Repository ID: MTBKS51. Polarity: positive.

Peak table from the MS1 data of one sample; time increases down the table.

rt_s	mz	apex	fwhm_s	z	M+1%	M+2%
752	380.340	3.2e1	5	-	-	-
752	600.483	4.1e1	10	-	-	-
753	182.971	7.3e1	8	-	-	-
753	366.324	3.7e1	5	-	-	-
754	556.448	4.8e1	7	-	-	-
754	205.090	3.8e1	12	-	-	-
754	130.970	2.9e1	16	-	-	-
755	158.967	7.7e1	5	-	-	-
756	128.955	3.3e1	5	-	-	-
756	143.966	4.1e1	5	-	-	-
757	223.994	4.2e1	16	-	-	-
757	468.387	4.1e1	7	-	-	-
757	165.987	3.3e1	13	-	-	-
758	366.326	3.1e1	7	-	-	-
759	572.440	3.4e1	6	-	-	-
760	279.163	5.2e1	10	-	-	-
760	454.382	4.1e1	12	-	-	-
760	153.954	3.8e1	20	-	-	-
761	158.966	8.0e1	31	-	-	-
761	154.981	5.2e1	5	-	-	-
761	396.339	4.2e1	9	-	-	-
761	335.282	3.5e1	19	-	-	-
761	186.972	6.3e1	4	-	-	-
761	143.963	4.3e1	17	-	-	-
762	556.443	4.3e1	10	-	-	-
762	151.952	3.6e1	7	-	-	-
765	205.090	4.8e1	4	-	-	-
765	484.394	6.0e1	6	-	-	-
765	111.523	5.4e1	4	-	-	-
765	468.394	4.4e1	13	-	-	-
765	223.990	3.7e1	11	-	-	-
766	301.144	3.3e1	5	-	-	-
766	279.162	5.8e1	7	-	-	-
766	440.363	5.8e1	5	-	-	-
766	141.961	5.4e1	20	-	-	-
767	600.475	4.4e1	14	-	-	-
767	572.439	3.4e1	4	-	-	-
767	141.000	3.3e1	10	-	-	-
767	158.006	7.3e1	37	-	-	-
767	396.345	4.8e1	5	-	-	-
768	165.989	4.3e1	7	-	-	-
769	512.421	5.0e1	9	-	-	-
770	528.414	4.7e1	16	-	-	-
770	410.355	3.9e1	4	-	-	-
770	440.368	5.6e1	4	-	-	-
771	182.968	7.1e1	8	-	-	-
771	158.964	6.7e1	14	-	-	-
771	366.327	3.1e1	10	-	-	-
772	140.997	4.1e1	8	-	-	-
772	572.450	3.6e1	8	-	-	-
773	424.364	3.3e1	6	-	-	-
774	182.969	8.6e1	3	-	-	-
774	151.952	3.6e1	4	-	-	-
775	379.311	3.1e1	24	-	-	-
775	468.390	6.1e1	15	-	-	-
776	223.993	4.9e1	16	1	25	-
776	440.362	5.9e1	33	-	-	-
776	512.413	4.7e1	9	-	-	-
777	165.991	3.0e1	5	-	-	-
777	396.351	5.2e1	16	-	-	-
779	556.446	4.5e1	9	-	-	-
781	101.072	4.8e1	36	-	-	-
782	141.960	4.9e1	5	-	-	-
782	454.378	4.1e1	16	-	-	-
782	366.324	3.6e1	6	-	-	-
783	396.354	6.1e1	27	-	-	-
783	600.475	3.5e1	4	-	-	-
784	143.964	4.5e1	27	-	-	-
784	153.956	4.3e1	29	-	-	-
784	140.995	4.2e1	6	-	-	-
785	572.446	3.2e1	12	-	-	-
787	424.364	4.5e1	10	-	-	-
787	468.389	4.1e1	18	-	-	-
787	614.495	3.6e1	3	1	61	-
788	614.484	3.6e1	6	1	61	-
788	454.374	4.3e1	7	-	-	-
789	113.967	4.9e1	22	-	-	-
790	158.964	6.0e1	3	-	-	-
791	102.509	5.4e1	190	-	-	-
791	570.464	4.7e1	12	-	-	-
792	658.517	2.9e1	9	-	-	-
793	572.440	3.1e1	3	-	-	-
794	410.360	5.2e1	6	-	-	-
794	366.323	3.8e1	7	-	-	-
794	498.407	3.1e1	18	-	-	-
794	422.377	3.4e1	10	-	-	-
794	658.526	3.3e1	9	-	-	-
795	103.508	3.5e1	98	-	-	-
795	223.991	5.6e1	19	-	-	-
796	614.495	3.7e1	6	-	-	-
796	141.961	5.8e1	11	-	-	-
797	182.965	9.4e1	6	-	-	-
797	149.956	7.8e1	49	-	-	-
798	468.380	4.1e1	5	-	-	-
798	746.576	3.1e1	6	-	-	-
799	158.965	6.3e1	6	-	-	-
799	223.994	5.2e1	6	-	-	-
799	113.966	4.8e1	20	-	-	-
799	141.985	4.6e1	6	-	-	-
800	165.986	3.2e1	4	-	-	-
800	151.954	4.3e1	21	-	-	-
800	156.993	3.3e1	11	-	-	-
801	482.407	4.2e1	4	-	-	-
801	112.521	3.8e1	6	-	-	-
802	570.461	3.8e1	4	-	-	-
802	125.964	2.9e1	11	-	-	-
802	149.029	3.3e1	4	-	-	-
802	313.908	3.0e1	8	-	-	-
804	424.374	5.8e1	5	-	-	-
804	454.380	5.0e1	22	-	-	-
804	115.968	4.2e1	55	-	-	-
804	141.989	4.1e1	5	-	-	-
805	526.437	5.2e1	19	-	-	-
805	153.958	4.3e1	10	-	-	-
805	746.577	3.1e1	3	-	-	-
806	335.277	3.2e1	6	-	-	-
806	158.965	5.6e1	5	-	-	-
806	425.224	3.3e1	7	-	-	-
807	528.413	5.7e1	7	-	-	-
808	468.392	3.5e1	10	-	-	-
808	182.968	9.1e1	9	-	-	-
808	408.364	4.1e1	25	-	-	-
809	140.997	5.5e1	38	-	-	-
809	410.369	7.3e1	25	-	-	-
809	141.963	5.6e1	4	-	-	-
810	141.983	6.3e1	3	-	-	-
810	422.388	3.7e1	4	-	-	-
810	156.993	3.3e1	10	-	-	-
810	143.965	7.9e1	7	-	-	-
811	425.215	3.6e1	4	-	-	-
812	101.072	5.1e1	30	-	-	-
813	151.952	4.6e1	16	-	-	-
813	153.957	4.0e1	8	-	-	-
813	424.378	5.3e1	7	-	-	-
813	572.449	3.7e1	15	-	-	-
814	154.970	3.8e1	3	-	-	-
814	396.351	5.1e1	8	-	-	-
815	438.393	4.5e1	11	1	48	-
815	223.992	6.5e1	16	-	-	-
815	498.412	3.6e1	6	-	-	-
816	158.006	4.5e1	19	-	-	-
816	434.380	3.6e1	14	-	-	-
816	151.955	3.5e1	5	-	-	-
816	436.397	3.4e1	7	-	-	-
816	380.326	3.0e1	6	-	-	-
817	186.978	7.8e1	5	-	-	-
818	165.990	4.3e1	19	-	-	-
818	498.405	3.1e1	4	-	-	-
818	182.967	1.0e2	22	-	-	-
818	125.968	3.2e1	4	-	-	-
819	403.237	1.1e2	14	-	-	-
819	526.434	4.8e1	9	-	-	-
819	468.396	4.2e1	5	-	-	-
819	600.478	3.6e1	14	-	-	-
819	458.176	3.3e1	5	-	-	-
821	614.488	6.0e1	2	-	-	-
821	434.390	3.0e1	4	-	-	-
821	153.955	4.9e1	17	-	-	-
821	422.378	4.2e1	20	-	-	-
821	149.028	3.2e1	4	-	-	-
822	790.596	6.9e1	12	-	-	-
822	747.575	4.2e1	4	-	-	-
822	144.985	3.3e1	9	-	-	-
822	571.480	3.1e1	6	-	-	-
822	113.967	4.3e1	13	-	-	-
823	834.627	5.9e1	17	1	41	-
823	141.963	5.3e1	15	-	-	-
823	408.368	3.2e1	3	-	-	-
824	528.417	6.0e1	25	-	-	-
825	335.283	3.4e1	7	-	-	-
826	703.555	3.8e1	9	-	-	-
826	174.963	3.0e1	6	-	-	-
827	746.569	8.0e1	7	-	-	-
827	154.969	4.5e1	6	-	-	-
827	878.646	4.4e1	8	-	-	-
827	512.423	4.1e1	12	-	-	-
827	380.342	3.2e1	5	-	-	-
828	424.381	7.1e1	19	-	-	-
828	396.340	4.5e1	5	-	-	-
828	394.357	3.7e1	11	-	-	-
828	424.388	7.9e1	12	-	-	-
828	484.388	6.9e1	20	-	-	-
828	149.024	3.9e1	10	-	-	-
829	174.960	3.2e1	8	-	-	-
830	703.543	4.5e1	5	-	-	-
830	716.559	3.0e1	8	-	-	-
830	186.979	6.6e1	6	-	-	-
830	154.974	4.4e1	6	-	-	-
830	747.571	4.0e1	8	-	-	-
831	468.391	4.3e1	3	-	-	-
831	151.954	4.5e1	45	-	-	-
832	584.480	3.5e1	8	-	-	-
832	410.365	6.1e1	11	-	-	-
832	153.958	4.6e1	6	-	-	-
832	462.412	3.2e1	11	-	-	-
833	448.395	3.3e1	6	-	-	-
833	241.891	3.3e1	8	-	-	-
833	243.887	3.6e1	13	-	-	-
833	380.329	3.0e1	6	-	-	-
834	790.602	8.3e1	14	1	52	-
